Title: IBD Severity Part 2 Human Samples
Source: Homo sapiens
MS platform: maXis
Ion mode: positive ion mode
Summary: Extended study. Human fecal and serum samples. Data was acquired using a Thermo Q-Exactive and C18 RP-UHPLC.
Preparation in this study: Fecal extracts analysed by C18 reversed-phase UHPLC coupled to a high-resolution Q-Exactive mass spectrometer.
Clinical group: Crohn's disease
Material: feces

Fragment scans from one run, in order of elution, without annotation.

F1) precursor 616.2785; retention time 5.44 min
           peak_mz  RelativeIntensity
          136.9202                 36
          142.9370                  7
          154.9304                 18
          177.9460                 20
          195.9562                 15
          201.1607                  9
          213.9663                  8
          315.1681                 12
          393.9723                  7
          395.2246                 51
          396.2290                 17
          411.2270                 11
          413.2365                100
          413.9796                  7
          414.2390                  7
          415.2390                 10
          431.2452                 24
          432.2540                 11
          475.9956                  9
          477.9882                 13
          493.1949                 37
          494.1986                 10
          495.2056                 10
          511.2045                 13
          512.2064                 12
          527.3075                  7
          540.0029                 32
          558.0073                 19

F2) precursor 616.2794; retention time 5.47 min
           peak_mz  RelativeIntensity
          136.9214                 15
          149.1317                 11
          154.9291                 15
          172.9401                 31
          177.9491                 11
          195.9584                 37
          213.9671                 16
          234.9856                 11
          281.1027                 10
          353.9524                 11
          389.1027                 10
          395.2248                 60
          396.2312                 16
          413.2362                100
          414.2427                 17
          431.2595                 13
          455.9805                 11
          477.9868                 21
          493.1906                 85
          494.1952                 13
          511.2027                 53
          527.3057                 20
          529.3202                 12
          540.0095                 77
          545.3212                 19
          547.3320                 22
          558.0141                 29
          573.3143                 16

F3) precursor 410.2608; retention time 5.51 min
           peak_mz  RelativeIntensity
           93.0728                 22
          131.0896                 17
          145.1025                 16
          227.1764                 14
          241.1952                 16
          261.1806                 27
          271.2272                 32
          324.0762                 14
          337.2555                 26
          355.2639                100
          356.2719                 17
          357.2750                 17
          373.2775                 28
          391.2822                 56
          392.2867                 15

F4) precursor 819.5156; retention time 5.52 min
           peak_mz  RelativeIntensity
          355.2613                  3
          392.2881                  2
          393.2922                  2
          402.7516                  2
          414.2836                  2
          429.2335                 10
          430.2305                  3
          431.2403                  2
          435.2574                  3
          447.2429                 14
          448.2432                  4
          465.2547                 35
          466.2547                 11
          467.2575                  2
          588.8824                  2
          615.3641                  2
          624.3821                  2
          624.8569                  2
          804.5345                  2
          817.3813                  2
          817.4890                  2
          819.5095                100

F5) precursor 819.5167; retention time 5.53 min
           peak_mz  RelativeIntensity
          355.2607                  3
          429.2234                  6
          430.2305                  4
          430.2674                  1
          431.2768                  3
          435.2506                  3
          447.2402                  9
          448.2456                  4
          465.2517                 44
          466.2538                  7
          467.2581                  2
          819.5087                100

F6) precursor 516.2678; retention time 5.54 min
           peak_mz  RelativeIntensity
          411.2177                  2
          429.2307                 30
          430.2350                  8
          431.2317                  3
          447.2411                 44
          448.2443                 12
          449.2480                  4
          463.2859                  3
          465.2526                100
          466.2554                 37
          467.2578                  6

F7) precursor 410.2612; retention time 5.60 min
           peak_mz  RelativeIntensity
           95.0856                  3
          107.0852                  3
          145.1008                  3
          159.1153                  4
          173.1310                  5
          191.1429                  2
          199.1476                  4
          203.1412                  3
          207.1370                  6
          213.1642                  5
          225.1605                  2
          227.1797                  3
          231.1764                  2
          241.1590                  3
          247.1670                  6
          309.2570                  2
          319.2400                  6
          327.2678                  2
          337.2537                 37
          338.2550                  8
          355.2626                100
          356.2649                 31
          357.2688                  3
          373.2732                 37
          374.2763                  8
          392.2506                 10
          392.7493                  6
          401.2529                  3

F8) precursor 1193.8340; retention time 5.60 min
           peak_mz  RelativeIntensity
          391.2812                  2
          413.2662                100
          414.2702                 28
          415.2743                  3
          431.2795                  3
          608.4052                  5
          608.9068                  4
          614.3979                  2
          800.5346                  4
          801.0361                  5
          803.5441                 29
          804.5483                 17
          805.5474                  5

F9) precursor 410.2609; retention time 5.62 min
           peak_mz  RelativeIntensity
           95.0850                  4
          145.1001                  3
          151.1129                  3
          159.1165                  3
          173.1324                  3
          199.1493                  7
          201.1662                  3
          213.1639                  7
          227.1435                  4
          227.1748                  3
          241.1586                  4
          241.1925                  4
          247.1682                  7
          261.1826                  5
          273.1853                  3
          295.2379                  3
          309.2517                  3
          319.2378                  6
          337.2508                 37
          338.2557                 11
          351.1455                  3
          355.2628                100
          356.2633                 22
          357.2638                  3
          373.2738                 36
          374.2753                  9
          392.2473                  3
          392.7499                  3

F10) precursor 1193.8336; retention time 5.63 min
           peak_mz  RelativeIntensity
          413.2107                  2
          413.2673                100
          414.2690                 29
          415.2720                  3
          431.2775                  3
          748.2162                  2
          803.4391                  2
          803.5451                 41
          804.5460                 24
          805.5507                  4

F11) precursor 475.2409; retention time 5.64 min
           peak_mz  RelativeIntensity
           80.9476                  4
           82.9442                  9
          411.2199                 22
          412.2227                  6
          413.2355                  4
          420.2236                  3
          429.2306                 51
          429.7314                  2
          430.2328                 14
          431.2437                  6
          447.2421                100
          448.2452                 31
          449.2499                  8
          465.2542                 20
          466.2528                  6

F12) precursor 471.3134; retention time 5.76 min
           peak_mz  RelativeIntensity
           80.9465                  8
          119.0847                  3
          123.1176                  3
          159.1168                  4
          161.0626                  2
          337.7303                  2
          353.2475                  2
          354.2492                  3
          412.2432                  2
          427.2159                 37
          428.2202                  9
          433.2289                  4
          436.2324                  3
          445.2279                100
          446.2279                 27
          447.2458                  3
          463.2322                  7
          465.2419                  3
          471.3083                 38

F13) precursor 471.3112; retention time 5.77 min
           peak_mz  RelativeIntensity
           80.9457                  3
          107.0842                  6
          175.1404                  5
          187.1487                  3
          213.1282                  3
          285.2375                  6
          342.0042                  3
          379.4121                  3
          411.2458                  7
          427.2151                 44
          428.2206                 13
          436.2229                  5
          445.2261                100
          446.2301                 22
          447.2307                  6
          453.2362                  3
          463.2444                  4
          464.2456                  3
          471.3056                 56

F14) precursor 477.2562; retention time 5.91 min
           peak_mz  RelativeIntensity
          161.1281                  2
          163.1474                  2
          357.2825                  3
          395.2294                 15
          396.2291                  4
          413.2350                 20
          414.2360                  5
          422.2406                  2
          431.2469                 92
          432.2493                 23
          435.2419                  2
          449.2577                100
          450.2613                 27
          451.2554                  6
          467.2643                 17
          468.2649                  6

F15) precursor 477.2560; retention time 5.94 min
           peak_mz  RelativeIntensity
          203.1099                  4
          215.1776                  3
          320.0920                  3
          395.2281                 11
          396.2334                  7
          413.2379                 22
          414.2366                  8
          415.2404                  4
          431.2448                 82
          432.2500                 19
          449.2577                100
          450.2604                 31
          451.2626                  6
          467.2710                 10
          468.2767                  5
          475.2234                  3

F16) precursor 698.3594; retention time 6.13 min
           peak_mz  RelativeIntensity
          136.9217                 19
          154.9305                  6
          172.9404                 15
          177.9476                 45
          189.1643                 10
          190.9551                  6
          195.9585                 54
          213.9670                 48
          236.9843                  8
          245.2407                  7
          288.9101                  5
          345.1018                 10
          359.1172                 12
          385.0998                  5
          389.0921                  6
          495.3164                 11
          531.2825                 56
          532.2774                 13
          549.2974                 17
          550.3063                 10
          575.1594                  6
          575.2706                100
          576.2780                 38
          577.2795                 13
          593.2812                 61
          594.2845                 13
          595.3116                  6
          652.3229                  7

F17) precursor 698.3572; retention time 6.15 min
           peak_mz  RelativeIntensity
           99.9853                  8
          135.1163                  6
          136.9184                 15
          149.1322                  6
          154.9315                 14
          164.9196                  8
          172.9442                 27
          177.9479                 27
          190.9550                  9
          195.9582                 38
          213.9690                 41
          222.8837                  9
          231.9797                  6
          291.9919                  6
          359.1193                 10
          403.1075                  7
          495.3208                 11
          531.2830                 31
          532.2896                 11
          549.2957                 18
          550.3017                 11
          575.2716                100
          576.2748                 23
          577.2518                  7
          593.2809                 58
          594.2817                  9
          595.2938                  6
          616.3157                  5

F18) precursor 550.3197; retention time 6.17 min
           peak_mz  RelativeIntensity
          175.0790                  2
          288.9342                  2
          321.0110                  2
          400.1878                  2
          454.7220                  2
          532.3051                 36
          533.3068                  8
          536.3729                  2
          550.3146                100

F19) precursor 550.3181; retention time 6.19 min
           peak_mz  RelativeIntensity
          181.0240                  2
          397.2671                  5
          400.1875                  5
          417.2021                  2
          484.0464                  3
          532.3052                 31
          533.3044                 12
          534.3000                  3
          548.2965                 20
          550.3136                100

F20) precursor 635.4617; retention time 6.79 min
           peak_mz  RelativeIntensity
          147.0421                  6
          220.1379                  2
          225.0791                  5
          243.0921                  8
          261.1068                  5
          319.1669                  3
          337.2064                 53
          338.2073                  7
          341.1941                  3
          355.2143                100
          356.2198                 16
          357.2143                  9
          373.2303                 17
          458.8971                  3

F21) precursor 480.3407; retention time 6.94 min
           peak_mz  RelativeIntensity
           90.9756                  4
          165.0915                 12
          239.1288                 31
          240.1349                  3
          257.1422                 37
          258.1449                  6
          275.1537                100
          276.1507                  9
          293.1626                 21

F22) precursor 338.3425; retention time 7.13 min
           peak_mz  RelativeIntensity
           93.0695                 12
           97.9670                 11
          111.0497                  7
          153.0193                  8
          268.2940                 10
          321.2111                100
          322.2122                 20

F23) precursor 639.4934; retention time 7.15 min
           peak_mz  RelativeIntensity
          321.2095                 11
          322.2177                  2
          339.2206                 62
          340.2242                 14
          341.2259                  2
          357.2307                100
          358.2343                 22
          359.2349                  2
          375.2407                 47
          376.2435                  9
          639.4874                 30

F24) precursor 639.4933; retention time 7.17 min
           peak_mz  RelativeIntensity
          321.2106                 12
          322.2145                  3
          339.2198                 69
          340.2245                 14
          341.2242                  3
          357.2309                100
          358.2336                 18
          359.2393                  2
          375.2419                 44
          376.2459                  9
          639.4872                 28

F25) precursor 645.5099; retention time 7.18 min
           peak_mz  RelativeIntensity
          343.2125                  5
          345.2367                100
          346.2441                 25
          346.2697                 26
          347.2726                  7
          357.2317                  3
          358.2338                  2
          360.2318                  2
          361.2202                  5
          379.2338                  2
          643.4856                  3

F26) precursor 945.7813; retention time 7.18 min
           peak_mz  RelativeIntensity
          323.2537                  6
          345.2370                100
          346.2386                 20
          357.2330                  2
          358.2366                  3
          375.2383                  2
          639.4910                  5
          640.4908                 23
          641.4913                 21
          642.4932                  9
          643.4841                  9
          644.4857                  7
          645.5073                  6
          646.5048                  3

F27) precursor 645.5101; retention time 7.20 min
           peak_mz  RelativeIntensity
          339.2196                  3
          341.2245                  3
          343.2156                  4
          345.2374                100
          346.2431                 27
          346.2699                 25
          347.2789                  4
          357.2333                  4
          358.2347                  2
          361.2256                  9
          379.2337                  5
          625.5020                  2

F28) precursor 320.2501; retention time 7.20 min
           peak_mz  RelativeIntensity
           69.0693                 78
           83.0847                 84
           95.0845                 76
           97.1025                 88
          107.0834                 61
          135.1167                100
          149.1313                 94
          214.9156                 62
          251.1226                 68

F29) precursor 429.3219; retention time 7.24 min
           peak_mz  RelativeIntensity
          154.9334                  5
          321.2082                 10
          322.2227                  6
          327.0901                  5
          339.2215                 20
          340.2256                 12
          342.9930                  5
          347.1312                  7
          357.2278                 12
          358.2313                  8
          375.2458                  5
          429.3182                100

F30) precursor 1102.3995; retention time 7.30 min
           peak_mz  RelativeIntensity
          481.3652                 14
          482.3569                  5
          483.3694                  7
          499.3799                  5
          644.0142                100
          645.0175                 18
